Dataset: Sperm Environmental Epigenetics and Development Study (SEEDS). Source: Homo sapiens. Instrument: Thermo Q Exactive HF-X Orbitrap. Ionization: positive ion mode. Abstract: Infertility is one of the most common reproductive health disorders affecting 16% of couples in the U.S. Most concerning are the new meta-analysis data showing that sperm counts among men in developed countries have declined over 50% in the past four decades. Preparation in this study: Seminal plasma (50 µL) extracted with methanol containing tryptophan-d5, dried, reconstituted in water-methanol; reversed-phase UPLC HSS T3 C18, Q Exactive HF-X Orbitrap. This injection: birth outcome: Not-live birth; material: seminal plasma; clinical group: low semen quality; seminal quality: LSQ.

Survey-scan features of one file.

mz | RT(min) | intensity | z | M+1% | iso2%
149.023 | 17.25 | 5.8e6 | - | - | -
859.607 | 17.25 | 2.0e6 | 1 | 71 | -
903.743 | 17.25 | 9.1e5 | - | - | -
163.039 | 17.28 | 3.5e6 | - | - | -
120.982 | 17.28 | 8.3e5 | - | - | -
181.050 | 17.30 | 3.6e6 | - | - | -
455.313 | 17.33 | 6.9e6 | 1 | 27 | -
433.331 | 17.33 | 8.2e5 | - | - | -
123.993 | 17.41 | 1.3e7 | - | - | -
167.988 | 17.41 | 6.7e6 | - | - | -
168.986 | 17.41 | 4.9e6 | - | - | -
877.727 | 17.41 | 3.4e6 | 1 | 55 | 19
569.455 | 17.41 | 2.6e6 | - | - | -
675.544 | 17.44 | 1.2e7 | - | - | -
150.970 | 17.44 | 1.0e6 | - | - | -
166.988 | 17.46 | 2.0e6 | - | - | -
153.006 | 17.52 | 2.1e7 | - | - | -
644.596 | 17.54 | 5.3e6 | 1 | 37 | -
604.603 | 17.54 | 1.3e6 | - | - | -
357.147 | 17.54 | 8.1e5 | - | - | -
685.436 | 17.60 | 6.5e5 | - | - | -
469.329 | 17.62 | 1.3e7 | 1 | 28 | -
719.573 | 17.65 | 1.7e6 | - | - | -
118.121 | 17.65 | 1.1e6 | - | - | -
693.559 | 17.65 | 9.4e5 | - | - | -
118.125 | 17.65 | 8.3e5 | - | - | -
101.096 | 17.68 | 2.4e7 | - | - | -
157.084 | 17.68 | 2.0e7 | - | - | -
173.029 | 17.68 | 1.9e7 | - | - | -
151.005 | 17.68 | 1.9e7 | - | - | -
255.157 | 17.68 | 6.5e5 | - | - | -
153.006 | 17.70 | 2.3e7 | - | - | -
123.993 | 17.70 | 1.2e7 | - | - | -
447.345 | 17.70 | 3.4e6 | 1 | 33 | -
670.612 | 17.70 | 2.3e6 | 1 | 47 | -
166.981 | 17.70 | 1.9e6 | - | - | -
168.977 | 17.76 | 1.0e6 | - | - | -
133.003 | 17.78 | 6.6e5 | - | - | -
87.081 | 17.81 | 1.9e6 | - | - | -
184.073 | 17.86 | 4.8e6 | - | - | -
379.250 | 17.86 | 3.5e6 | - | - | -
167.979 | 17.89 | 1.3e6 | - | - | -
146.118 | 17.89 | 7.1e5 | - | - | -
168.976 | 17.92 | 8.2e5 | - | - | -
619.528 | 17.94 | 7.5e6 | 1 | 41 | -
837.683 | 17.94 | 1.3e6 | - | - | -
153.006 | 17.97 | 2.2e7 | - | - | -
815.701 | 18.00 | 6.2e6 | 1 | 53 | -
669.559 | 18.02 | 2.1e6 | 1 | 43 | -
134.959 | 18.10 | 2.1e7 | - | - | -
123.993 | 18.10 | 1.3e7 | - | - | -
157.084 | 18.13 | 1.9e7 | - | - | -
195.063 | 18.13 | 7.1e5 | - | - | -
152.008 | 18.13 | 6.9e5 | - | - | -
758.570 | 18.21 | 8.9e6 | 1 | 45 | -
273.167 | 18.21 | 7.0e5 | - | - | -
215.089 | 18.23 | 7.2e5 | - | - | -
153.006 | 18.26 | 2.6e7 | - | - | -
123.993 | 18.26 | 1.3e7 | - | - | -
313.957 | 18.26 | 6.5e5 | - | - | -
784.586 | 18.37 | 4.0e6 | 1 | 46 | -
731.607 | 18.39 | 5.7e6 | 1 | 44 | -
753.589 | 18.39 | 2.5e6 | - | - | -
792.591 | 18.45 | 1.9e7 | 1 | 51 | -
184.073 | 18.45 | 1.2e6 | - | - | -
734.570 | 18.47 | 1.2e7 | - | - | -
853.727 | 18.47 | 6.9e6 | 1 | 54 | 18
669.559 | 18.47 | 4.8e6 | - | - | -
772.526 | 18.47 | 3.9e6 | - | - | -
553.460 | 18.47 | 2.4e6 | - | - | -
91.054 | 18.47 | 1.5e6 | - | - | -
877.727 | 18.47 | 1.4e6 | - | - | -
109.101 | 18.47 | 8.0e5 | - | - | -
353.266 | 18.47 | 7.7e5 | - | - | -
203.053 | 18.47 | 6.4e5 | - | - | -
927.743 | 18.50 | 9.5e5 | - | - | -
107.049 | 18.50 | 9.2e5 | - | - | -
760.586 | 18.58 | 1.2e7 | 1 | 46 | -
782.568 | 18.58 | 7.4e6 | 1 | 42 | -
409.255 | 18.58 | 1.4e6 | - | - | -
585.449 | 18.63 | 5.8e6 | - | - | -
166.981 | 18.63 | 2.3e6 | - | - | -
167.979 | 18.63 | 1.2e6 | - | - | -
168.976 | 18.63 | 9.9e5 | - | - | -
123.993 | 18.66 | 1.4e7 | - | - | -
151.005 | 18.71 | 2.4e7 | - | - | -
161.011 | 18.71 | 6.6e5 | - | - | -
744.555 | 18.74 | 1.5e6 | - | - | -
569.455 | 18.77 | 5.3e6 | - | - | -
166.998 | 18.77 | 9.3e5 | - | - | -
786.602 | 18.79 | 2.3e6 | 1 | 50 | -
168.976 | 18.82 | 1.1e6 | - | - | -
170.096 | 18.82 | 6.4e5 | - | - | -
778.618 | 18.85 | 4.5e6 | - | - | -
588.533 | 18.87 | 3.6e6 | - | - | -
168.986 | 18.93 | 5.2e6 | - | - | -
647.459 | 18.93 | 1.6e6 | - | - | -
257.480 | 18.93 | 8.1e5 | - | - | -
215.089 | 18.93 | 7.0e5 | - | - | -
167.988 | 18.95 | 1.1e7 | - | - | -
